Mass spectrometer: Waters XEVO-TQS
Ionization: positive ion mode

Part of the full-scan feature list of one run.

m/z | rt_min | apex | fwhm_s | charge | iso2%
686.435 | 9.28 | 5.7e7 | 24 | - | -
687.075 | 9.28 | 4.6e7 | 19 | - | -
687.203 | 9.28 | 4.4e7 | 17 | - | -
687.139 | 9.28 | 4.2e7 | 16 | - | -
687.267 | 9.28 | 3.8e7 | 19 | - | -
683.298 | 9.28 | 3.3e7 | 20 | - | -
687.331 | 9.28 | 3.2e7 | 14 | - | -
341.605 | 9.28 | 3.0e7 | 192 | - | -
688.035 | 9.28 | 2.5e7 | 9 | - | -
687.843 | 9.28 | 2.5e7 | 11 | - | -
687.651 | 9.28 | 2.4e7 | 8 | - | -
340.005 | 9.28 | 2.4e7 | 23 | - | -
687.971 | 9.28 | 2.4e7 | 9 | - | -
684.130 | 9.30 | 1.3e8 | 121 | - | -
758.187 | 9.30 | 1.3e8 | 28 | - | -
757.611 | 9.30 | 1.3e8 | 29 | - | -
757.675 | 9.30 | 1.3e8 | 35 | - | -
684.643 | 9.30 | 1.2e8 | 19 | - | -
687.523 | 9.30 | 2.6e7 | 10 | - | -
339.685 | 9.30 | 2.5e7 | 43 | - | -
339.749 | 9.30 | 2.4e7 | 49 | - | -
687.907 | 9.30 | 2.4e7 | 10 | - | -
339.557 | 9.30 | 2.2e7 | 169 | - | -
759.147 | 9.32 | 1.3e8 | 22 | - | -
759.083 | 9.32 | 1.3e8 | 23 | - | -
759.019 | 9.32 | 1.3e8 | 24 | - | -
758.891 | 9.32 | 1.3e8 | 24 | - | -
758.827 | 9.32 | 1.3e8 | 24 | - | -
758.763 | 9.32 | 1.3e8 | 25 | - | -
758.571 | 9.32 | 1.3e8 | 24 | - | -
758.635 | 9.32 | 1.3e8 | 24 | - | -
758.699 | 9.32 | 1.3e8 | 24 | - | -
757.483 | 9.32 | 1.3e8 | 23 | - | -
757.547 | 9.32 | 1.3e8 | 27 | - | -
759.979 | 9.32 | 1.3e8 | 21 | - | -
759.211 | 9.32 | 1.3e8 | 21 | - | -
759.275 | 9.32 | 1.3e8 | 21 | - | -
759.595 | 9.32 | 1.3e8 | 21 | - | -
759.723 | 9.32 | 1.3e8 | 21 | - | -
759.787 | 9.32 | 1.3e8 | 21 | - | -
759.851 | 9.32 | 1.3e8 | 21 | - | -
758.443 | 9.32 | 1.3e8 | 26 | - | -
758.251 | 9.32 | 1.3e8 | 27 | - | -
758.315 | 9.32 | 1.3e8 | 27 | - | -
758.379 | 9.32 | 1.3e8 | 25 | - | -
758.507 | 9.32 | 1.3e8 | 24 | - | -
758.955 | 9.32 | 1.3e8 | 25 | - | -
341.925 | 9.32 | 3.0e7 | 192 | - | -
341.349 | 9.32 | 2.4e7 | 182 | - | -
760.107 | 9.34 | 1.3e8 | 21 | - | -
759.915 | 9.34 | 1.3e8 | 21 | - | -
759.467 | 9.34 | 1.3e8 | 21 | - | -
759.531 | 9.34 | 1.3e8 | 21 | - | -
759.659 | 9.34 | 1.3e8 | 21 | - | -
760.043 | 9.34 | 1.3e8 | 21 | - | -
761.515 | 9.34 | 5.4e7 | 16 | - | -
267.602 | 9.34 | 2.7e7 | 121 | - | -
762.603 | 9.34 | 2.2e7 | 7 | - | -
270.226 | 9.34 | 2.2e7 | 108 | - | -
757.419 | 9.36 | 1.3e8 | 19 | - | -
759.339 | 9.36 | 1.3e8 | 21 | - | -
759.403 | 9.36 | 1.3e8 | 21 | - | -
760.171 | 9.36 | 1.3e8 | 19 | - | -
760.555 | 9.36 | 1.1e8 | 15 | - | -
760.939 | 9.36 | 1.0e8 | 15 | - | -
760.619 | 9.36 | 1.0e8 | 15 | - | -
760.683 | 9.36 | 1.0e8 | 16 | - | -
761.067 | 9.36 | 9.4e7 | 15 | - | -
761.259 | 9.36 | 7.9e7 | 16 | - | -
761.323 | 9.36 | 7.0e7 | 17 | - | -
761.387 | 9.36 | 6.6e7 | 15 | - | -
761.643 | 9.36 | 5.3e7 | 15 | - | -
761.963 | 9.36 | 5.2e7 | 15 | - | -
761.579 | 9.36 | 5.1e7 | 16 | - | -
762.027 | 9.36 | 4.9e7 | 15 | - | -
762.155 | 9.36 | 4.4e7 | 15 | - | -
762.091 | 9.36 | 4.4e7 | 17 | - | -
762.219 | 9.36 | 4.1e7 | 16 | - | -
762.283 | 9.36 | 3.8e7 | 15 | - | -
799.087 | 9.36 | 3.7e7 | 16 | - | -
799.599 | 9.36 | 3.3e7 | 15 | - | -
799.663 | 9.36 | 3.3e7 | 13 | - | -
799.535 | 9.36 | 3.2e7 | 16 | - | -
762.539 | 9.36 | 2.5e7 | 10 | - | -
762.859 | 9.36 | 2.2e7 | 7 | - | -
762.923 | 9.36 | 2.1e7 | 7 | - | -
267.474 | 9.36 | 2.1e7 | 97 | - | -
760.299 | 9.38 | 1.3e8 | 16 | - | -
760.363 | 9.38 | 1.3e8 | 17 | - | -
760.427 | 9.38 | 1.3e8 | 15 | - | -
760.491 | 9.38 | 1.2e8 | 15 | - | -
760.875 | 9.38 | 1.0e8 | 15 | - | -
760.811 | 9.38 | 1.0e8 | 16 | - | -
761.003 | 9.38 | 9.9e7 | 15 | - | -
760.747 | 9.38 | 9.6e7 | 15 | - | -
761.131 | 9.38 | 9.3e7 | 15 | - | -
761.451 | 9.38 | 6.0e7 | 17 | - | -
761.771 | 9.38 | 5.0e7 | 15 | - | -
761.835 | 9.38 | 5.0e7 | 15 | - | -
761.899 | 9.38 | 4.9e7 | 16 | - | -
798.767 | 9.38 | 4.5e7 | 15 | - | -
798.895 | 9.38 | 4.3e7 | 16 | - | -
799.023 | 9.38 | 4.1e7 | 19 | - | -
798.959 | 9.38 | 4.1e7 | 16 | - | -
798.831 | 9.38 | 3.9e7 | 17 | - | -
798.575 | 9.38 | 3.9e7 | 15 | - | -
799.151 | 9.38 | 3.9e7 | 16 | - | -
799.215 | 9.38 | 3.8e7 | 15 | - | -
799.791 | 9.38 | 3.8e7 | 13 | - | -
799.279 | 9.38 | 3.7e7 | 16 | - | -
799.471 | 9.38 | 3.6e7 | 14 | - | -
799.343 | 9.38 | 3.5e7 | 15 | - | -
799.407 | 9.38 | 3.5e7 | 14 | - | -
799.855 | 9.38 | 3.5e7 | 13 | - | -
799.727 | 9.38 | 3.4e7 | 13 | - | -
800.047 | 9.38 | 3.3e7 | 12 | - | -
798.447 | 9.38 | 3.2e7 | 15 | - | -
799.983 | 9.38 | 3.2e7 | 13 | - | -
762.411 | 9.38 | 3.1e7 | 13 | - | -
800.687 | 9.38 | 3.0e7 | 12 | - | -
757.227 | 9.38 | 2.9e7 | 15 | - | -
800.367 | 9.38 | 2.9e7 | 12 | - | -
800.111 | 9.38 | 2.9e7 | 13 | - | -
800.751 | 9.38 | 2.8e7 | 11 | - | -
800.943 | 9.38 | 2.8e7 | 8 | - | -
800.239 | 9.38 | 2.8e7 | 12 | - | -
800.495 | 9.38 | 2.7e7 | 10 | - | -
762.475 | 9.38 | 2.7e7 | 10 | - | -
801.007 | 9.38 | 2.7e7 | 10 | - | -
800.815 | 9.38 | 2.7e7 | 10 | - | -
800.303 | 9.38 | 2.6e7 | 11 | - | -
800.431 | 9.38 | 2.6e7 | 12 | - | -
801.071 | 9.38 | 2.3e7 | 9 | - | -
800.623 | 9.38 | 2.3e7 | 11 | - | -
762.667 | 9.38 | 2.1e7 | 8 | - | -
760.235 | 9.39 | 1.3e8 | 17 | - | -
757.355 | 9.39 | 1.2e8 | 15 | - | -
761.195 | 9.39 | 8.2e7 | 16 | - | -
761.707 | 9.39 | 4.9e7 | 17 | - | -
798.703 | 9.39 | 4.0e7 | 16 | - | -
798.639 | 9.39 | 3.9e7 | 17 | - | -
798.511 | 9.39 | 3.8e7 | 16 | - | -
762.347 | 9.39 | 3.3e7 | 13 | - | -
799.919 | 9.39 | 3.2e7 | 13 | - | -
800.879 | 9.39 | 2.7e7 | 12 | - | -
798.383 | 9.39 | 2.6e7 | 13 | - | -
800.559 | 9.39 | 2.6e7 | 10 | - | -
801.199 | 9.39 | 2.1e7 | 7 | - | -
757.291 | 9.41 | 6.9e7 | 16 | - | -
800.175 | 9.41 | 3.0e7 | 12 | - | -
516.298 | 9.41 | 2.6e7 | 20 | - | -
516.554 | 9.41 | 2.5e7 | 24 | - | -
516.618 | 9.43 | 2.2e7 | 19 | - | -
836.338 | 9.47 | 2.1e7 | 10 | - | -
832.114 | 9.48 | 1.3e8 | 19 | - | -
831.986 | 9.48 | 1.3e8 | 20 | - | -
831.794 | 9.48 | 1.3e8 | 19 | - | -
836.274 | 9.48 | 2.3e7 | 8 | - | -
832.562 | 9.50 | 1.3e8 | 17 | - | -
833.458 | 9.50 | 1.2e8 | 15 | - | -
834.546 | 9.50 | 7.0e7 | 15 | - | -
834.738 | 9.50 | 6.5e7 | 15 | - | -
834.930 | 9.50 | 6.3e7 | 16 | - | -
835.186 | 9.50 | 5.3e7 | 16 | - | -
835.378 | 9.50 | 4.3e7 | 15 | - | -
835.506 | 9.50 | 3.8e7 | 14 | - | -
835.762 | 9.50 | 3.5e7 | 14 | - | -
835.954 | 9.50 | 3.4e7 | 13 | - | -
832.114 | 9.52 | 1.3e8 | 19 | - | -
832.050 | 9.52 | 1.3e8 | 19 | - | -
831.922 | 9.52 | 1.3e8 | 19 | - | -
831.858 | 9.52 | 1.3e8 | 19 | - | -
831.730 | 9.52 | 1.3e8 | 19 | - | -
831.666 | 9.52 | 1.3e8 | 17 | - | -
831.602 | 9.52 | 1.3e8 | 17 | - | -
832.178 | 9.52 | 1.3e8 | 17 | - | -
832.434 | 9.52 | 1.3e8 | 17 | - | -
832.242 | 9.52 | 1.3e8 | 17 | - | -
833.010 | 9.52 | 1.3e8 | 15 | - | -
832.498 | 9.52 | 1.3e8 | 17 | - | -
832.818 | 9.52 | 1.3e8 | 17 | - | -
832.306 | 9.52 | 1.3e8 | 17 | - | -
832.370 | 9.52 | 1.3e8 | 19 | - | -
832.882 | 9.52 | 1.3e8 | 16 | - | -
831.538 | 9.52 | 1.3e8 | 16 | - | -
832.626 | 9.52 | 1.3e8 | 16 | - | -
832.690 | 9.52 | 1.3e8 | 15 | - | -
832.946 | 9.52 | 1.3e8 | 17 | - | -
833.074 | 9.52 | 1.3e8 | 15 | - | -
833.138 | 9.52 | 1.3e8 | 16 | - | -
831.474 | 9.52 | 1.3e8 | 16 | - | -
833.202 | 9.52 | 1.3e8 | 15 | - | -
833.266 | 9.52 | 1.2e8 | 15 | - | -
833.394 | 9.52 | 1.2e8 | 15 | - | -
833.906 | 9.52 | 1.2e8 | 15 | - | -
833.842 | 9.52 | 1.2e8 | 15 | - | -
833.778 | 9.52 | 1.2e8 | 15 | - | -
833.330 | 9.52 | 1.2e8 | 15 | - | -
833.970 | 9.52 | 1.2e8 | 15 | - | -
833.714 | 9.52 | 1.2e8 | 15 | - | -
833.522 | 9.52 | 1.2e8 | 16 | - | -
834.034 | 9.52 | 1.2e8 | 15 | - | -
833.650 | 9.52 | 1.2e8 | 15 | - | -
833.586 | 9.52 | 1.2e8 | 16 | - | -
834.098 | 9.52 | 1.1e8 | 14 | - | -
831.410 | 9.52 | 1.1e8 | 15 | - | -
834.162 | 9.52 | 1.1e8 | 14 | - | -
834.226 | 9.52 | 9.9e7 | 16 | - | -
834.290 | 9.52 | 8.8e7 | 16 | - | -
834.354 | 9.52 | 8.6e7 | 16 | - | -
831.346 | 9.52 | 8.0e7 | 15 | - | -
834.418 | 9.52 | 7.9e7 | 17 | - | -
834.482 | 9.52 | 7.6e7 | 15 | - | -
834.674 | 9.52 | 6.6e7 | 15 | - | -
834.802 | 9.52 | 6.4e7 | 16 | - | -
834.866 | 9.52 | 6.3e7 | 16 | - | -
834.994 | 9.52 | 6.3e7 | 15 | - | -
835.122 | 9.52 | 6.1e7 | 16 | - | -
835.250 | 9.52 | 5.2e7 | 15 | - | -
835.314 | 9.52 | 5.0e7 | 15 | - | -
831.282 | 9.52 | 5.0e7 | 16 | - | -
835.442 | 9.52 | 4.0e7 | 16 | - | -
835.570 | 9.52 | 3.6e7 | 14 | - | -
835.698 | 9.52 | 3.4e7 | 14 | - | -
835.826 | 9.52 | 3.4e7 | 14 | - | -
835.634 | 9.52 | 3.3e7 | 15 | - | -
835.890 | 9.52 | 3.1e7 | 14 | - | -
836.082 | 9.52 | 3.0e7 | 13 | - | -
831.218 | 9.52 | 2.8e7 | 11 | - | -
836.210 | 9.52 | 2.6e7 | 10 | - | -
836.402 | 9.52 | 2.3e7 | 7 | - | -
267.474 | 9.52 | 2.1e7 | 11 | - | -
358.633 | 9.52 | 1.9e7 | 11 | - | -
358.825 | 9.52 | 1.8e7 | 17 | - | -
832.754 | 9.54 | 1.3e8 | 17 | - | -
834.610 | 9.54 | 6.4e7 | 15 | - | -
835.058 | 9.54 | 6.1e7 | 15 | - | -
836.018 | 9.54 | 3.2e7 | 14 | - | -
836.146 | 9.54 | 2.8e7 | 10 | - | -
542.606 | 9.54 | 1.9e7 | 29 | - | -
359.594 | 9.56 | 1.8e7 | 9 | - | -
571.347 | 9.63 | 2.1e7 | 21 | - | -
571.283 | 9.63 | 2.1e7 | 27 | - | -
571.603 | 9.63 | 1.9e7 | 19 | - | -
570.259 | 9.65 | 4.5e7 | 36 | - | -
570.323 | 9.65 | 4.5e7 | 37 | - | -
570.387 | 9.65 | 4.2e7 | 38 | - | -
570.515 | 9.65 | 4.2e7 | 43 | - | -
570.579 | 9.65 | 4.0e7 | 35 | - | -
570.067 | 9.65 | 3.8e7 | 28 | - | -
570.003 | 9.65 | 3.1e7 | 42 | - | -
570.771 | 9.65 | 3.1e7 | 39 | - | -
569.939 | 9.65 | 2.9e7 | 32 | - | -
570.963 | 9.65 | 2.3e7 | 17 | - | -
571.539 | 9.65 | 2.2e7 | 22 | - | -
570.899 | 9.65 | 2.2e7 | 21 | - | -
571.219 | 9.65 | 2.2e7 | 27 | - | -
571.155 | 9.65 | 2.1e7 | 25 | - | -
569.875 | 9.65 | 2.1e7 | 16 | - | -
571.411 | 9.65 | 2.1e7 | 26 | - | -
571.027 | 9.65 | 2.0e7 | 15 | - | -
358.569 | 9.65 | 1.9e7 | 13 | - | -
570.195 | 9.67 | 3.9e7 | 38 | - | -
570.707 | 9.67 | 3.4e7 | 37 | - | -
571.475 | 9.67 | 2.0e7 | 17 | - | -
570.131 | 9.69 | 3.8e7 | 38 | - | -
570.835 | 9.69 | 2.5e7 | 31 | - | -
570.451 | 9.70 | 4.1e7 | 39 | - | -
571.091 | 9.74 | 1.8e7 | 17 | - | -
798.831 | 9.96 | 1.7e7 | 10 | - | -
571.475 | 9.98 | 1.7e7 | 7 | - | -
687.395 | 9.99 | 1.9e7 | 45 | - | -
683.298 | 10.01 | 2.0e7 | 72 | - | -
613.209 | 10.14 | 1.6e7 | 9 | - | -
796.591 | 10.16 | 1.9e7 | 14 | - | -
796.079 | 10.16 | 1.8e7 | 12 | - | -
796.527 | 10.18 | 2.0e7 | 14 | - | -
796.399 | 10.18 | 1.9e7 | 13 | - | -
822.321 | 10.23 | 1.9e7 | 14 | - | -
796.143 | 10.23 | 1.8e7 | 14 | - | -
822.129 | 10.23 | 1.8e7 | 9 | - | -
796.271 | 10.25 | 2.2e7 | 14 | - | -
796.463 | 10.25 | 2.1e7 | 17 | - | -
822.257 | 10.25 | 1.8e7 | 8 | - | -
796.335 | 10.27 | 1.9e7 | 13 | - | -
796.207 | 10.27 | 1.8e7 | 12 | - | -
613.017 | 10.29 | 2.2e7 | 159 | - | -
487.877 | 10.29 | 1.8e7 | 17 | - | -
610.521 | 10.30 | 5.9e7 | 181 | - | -
388.656 | 10.30 | 1.7e7 | 11 | - | -
541.902 | 10.32 | 1.8e7 | 29 | - | -
612.505 | 10.34 | 2.5e7 | 213 | - | -
613.209 | 10.34 | 1.9e7 | 21 | - | -
460.352 | 10.34 | 1.9e7 | 14 | - | -
687.331 | 10.36 | 2.0e7 | 90 | - | -
537.613 | 10.36 | 1.9e7 | 16 | - | -
268.306 | 10.38 | 1.8e7 | 16 | - | -
570.771 | 10.40 | 1.8e7 | 17 | - | -
267.922 | 10.43 | 1.8e7 | 9 | - | -
810.480 | 10.43 | 1.7e7 | 5 | - | -
810.224 | 10.43 | 1.7e7 | 5 | - | -
835.058 | 10.47 | 1.7e7 | 13 | - | -
611.353 | 10.58 | 4.7e7 | 166 | - | -
535.437 | 10.58 | 2.7e7 | 182 | - | -
537.677 | 10.58 | 2.1e7 | 102 | - | -
387.760 | 10.61 | 2.0e7 | 54 | - | -
268.242 | 10.61 | 1.8e7 | 40 | - | -
612.953 | 10.63 | 2.2e7 | 161 | - | -
268.306 | 10.63 | 1.8e7 | 9 | - | -
537.549 | 10.65 | 1.9e7 | 92 | - | -
542.606 | 10.67 | 1.9e7 | 63 | - | -
402.355 | 10.67 | 1.7e7 | 19 | - | -
537.742 | 10.69 | 1.9e7 | 111 | - | -
609.305 | 10.69 | 1.8e7 | 14 | - | -
536.845 | 10.70 | 2.7e7 | 152 | - | -
268.370 | 10.70 | 1.7e7 | 14 | - | -
402.163 | 10.70 | 1.7e7 | 26 | - | -
537.613 | 10.72 | 1.9e7 | 82 | - | -
610.585 | 10.76 | 5.6e7 | 182 | - | -
613.145 | 10.76 | 2.1e7 | 128 | - | -
570.771 | 10.76 | 1.7e7 | 27 | - | -
612.633 | 10.78 | 2.2e7 | 156 | - | -
612.697 | 10.78 | 2.1e7 | 157 | - | -
611.033 | 10.80 | 6.1e7 | 177 | - | -
611.417 | 10.80 | 4.7e7 | 167 | - | -
613.209 | 10.80 | 1.8e7 | 68 | - | -
612.761 | 10.81 | 2.3e7 | 149 | - | -
537.934 | 10.81 | 2.1e7 | 114 | - | -
611.801 | 10.83 | 4.8e7 | 166 | - | -
535.693 | 10.83 | 4.5e7 | 158 | - | -
536.205 | 10.83 | 4.4e7 | 155 | - | -
536.525 | 10.83 | 2.7e7 | 156 | - | -
537.165 | 10.83 | 2.6e7 | 154 | - | -
537.485 | 10.83 | 2.1e7 | 99 | - | -
537.805 | 10.83 | 2.1e7 | 114 | - | -
535.949 | 10.85 | 5.1e7 | 157 | - | -
538.061 | 10.85 | 2.3e7 | 126 | - | -
537.869 | 10.85 | 1.9e7 | 117 | - | -
388.656 | 10.85 | 1.8e7 | 22 | - | -
536.077 | 10.89 | 5.1e7 | 149 | - | -
611.161 | 10.90 | 5.9e7 | 173 | - | -
536.141 | 10.90 | 4.9e7 | 154 | - | -
536.333 | 10.90 | 3.7e7 | 153 | - | -
536.909 | 10.90 | 2.9e7 | 145 | - | -
537.229 | 10.90 | 2.5e7 | 153 | - | -
537.293 | 10.90 | 2.4e7 | 144 | - | -
612.825 | 10.90 | 2.1e7 | 180 | - | -
536.013 | 10.92 | 4.8e7 | 168 | - | -
612.569 | 10.92 | 2.2e7 | 179 | - | -
612.889 | 10.92 | 2.1e7 | 170 | - | -
326.305 | 10.92 | 1.8e7 | 9 | - | -
536.781 | 10.94 | 2.7e7 | 159 | - | -
267.986 | 10.96 | 1.8e7 | 9 | - | -
834.738 | 10.96 | 1.7e7 | 8 | - | -
570.707 | 10.98 | 2.0e7 | 12 | - | -
571.347 | 10.98 | 1.6e7 | 8 | - | -
535.821 | 11.03 | 5.1e7 | 157 | - | -
402.227 | 11.03 | 1.8e7 | 26 | - | -
683.298 | 11.03 | 1.7e7 | 13 | - | -
535.565 | 11.07 | 3.9e7 | 161 | - | -
536.973 | 11.07 | 2.7e7 | 153 | - | -
536.653 | 11.07 | 2.7e7 | 151 | - | -
538.126 | 11.07 | 1.9e7 | 106 | - | -
541.902 | 11.07 | 1.8e7 | 29 | - | -
485.700 | 11.09 | 1.9e7 | 11 | - | -
610.841 | 11.11 | 5.7e7 | 190 | - | -
613.081 | 11.12 | 2.2e7 | 143 | - | -
535.757 | 11.16 | 4.7e7 | 164 | - | -
536.589 | 11.16 | 2.5e7 | 167 | - | -
537.998 | 11.16 | 1.9e7 | 101 | - | -
834.482 | 11.16 | 1.7e7 | 14 | - | -
268.114 | 11.16 | 1.6e7 | 115 | - | -
536.461 | 11.18 | 2.9e7 | 158 | - | -
402.163 | 11.18 | 1.9e7 | 7 | - | -
326.241 | 11.18 | 1.7e7 | 36 | - | -
536.397 | 11.20 | 3.1e7 | 168 | - | -
536.269 | 11.21 | 4.2e7 | 157 | - | -
683.298 | 11.25 | 1.9e7 | 15 | - | -
538.190 | 11.27 | 1.8e7 | 82 | - | -
536.717 | 11.29 | 2.5e7 | 173 | - | -
535.885 | 11.38 | 5.0e7 | 161 | - | -
537.101 | 11.38 | 2.7e7 | 180 | - | -
537.357 | 11.38 | 2.1e7 | 123 | - | -
613.273 | 11.38 | 1.7e7 | 32 | - | -
537.037 | 11.40 | 2.7e7 | 166 | - | -
537.421 | 11.40 | 2.2e7 | 113 | - | -
239.754 | 11.43 | 1.9e7 | 15 | - | -
760.811 | 12.53 | 1.6e7 | 101 | - | -
457.663 | 12.63 | 1.9e7 | 56 | - | -
834.226 | 12.85 | 1.7e7 | 120 | - | -
760.939 | 13.22 | 1.6e7 | 50 | - | -
180.855 | 13.25 | 1.6e7 | 102 | - | -
180.983 | 13.27 | 1.8e7 | 123 | - | -
180.919 | 13.45 | 1.8e7 | 127 | - | -
140.329 | 13.51 | 2.1e7 | 134 | - | -
181.175 | 13.51 | 1.8e7 | 104 | - | -
139.497 | 13.64 | 1.9e7 | 129 | - | -
181.111 | 13.80 | 1.8e7 | 113 | - | -
180.791 | 14.02 | 1.7e7 | 31 | - | -
485.700 | 14.15 | 1.7e7 | 44 | - | -
